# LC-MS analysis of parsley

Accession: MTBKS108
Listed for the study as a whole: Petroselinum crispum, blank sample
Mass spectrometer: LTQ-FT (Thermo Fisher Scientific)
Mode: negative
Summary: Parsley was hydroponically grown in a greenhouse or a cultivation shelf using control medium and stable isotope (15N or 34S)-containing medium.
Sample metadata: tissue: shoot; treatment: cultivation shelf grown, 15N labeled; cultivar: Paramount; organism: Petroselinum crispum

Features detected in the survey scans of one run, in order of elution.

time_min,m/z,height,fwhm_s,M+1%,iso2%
50.63,1041.3474,7.8e4,14,49,21
50.63,504.1227,3.0e4,8,-,-
50.63,1153.3643,3.0e4,12,47,-
50.66,569.1876,3.7e4,15,32,-
50.66,1253.2866,2.4e4,11,52,-
50.66,614.1574,2.1e4,7,-,-
50.69,691.1873,5.7e4,19,24,-
50.69,1183.3748,4.5e4,11,47,-
50.72,605.3181,5.3e4,21,32,-
50.72,467.1560,3.4e4,15,30,-
50.72,1283.2961,3.0e4,11,51,21
50.72,479.2137,2.5e4,17,-,-
50.75,681.1304,3.3e4,15,25,-
50.75,1227.2706,2.6e4,37,49,-
50.78,651.2597,4.7e4,15,34,-
50.78,835.2303,2.5e4,15,46,-
50.81,761.2295,6.6e4,15,37,13
50.81,577.2141,5.3e4,21,29,-
50.81,553.2502,4.4e4,25,-,-
50.81,511.1458,4.4e4,21,-,-
50.81,751.3755,3.2e4,30,41,-
50.81,482.2325,2.6e4,31,-,-
50.84,639.2294,7.8e4,19,37,-
50.84,1197.3646,2.7e4,21,75,-
50.87,839.3922,8.5e4,35,-,-
50.87,817.1965,3.1e4,16,31,31
50.87,1329.4067,2.7e4,16,57,-
50.91,695.2493,4.4e4,16,38,-
50.91,551.3439,4.4e4,14,31,-
50.91,421.2079,3.8e4,16,15,-
50.91,1359.5230,3.6e4,12,103,48
50.91,1099.4569,2.3e4,12,57,-
50.94,681.3699,4.4e4,20,-,-
50.94,1271.4587,3.5e4,10,61,31
50.94,967.3110,3.1e4,18,46,-
50.94,767.2712,2.3e4,20,54,-
50.97,547.2035,8.8e4,18,26,-
50.97,614.1682,2.2e4,33,-,-
51.01,1139.3126,1.1e5,13,52,16
51.01,593.2086,6.2e4,18,36,-
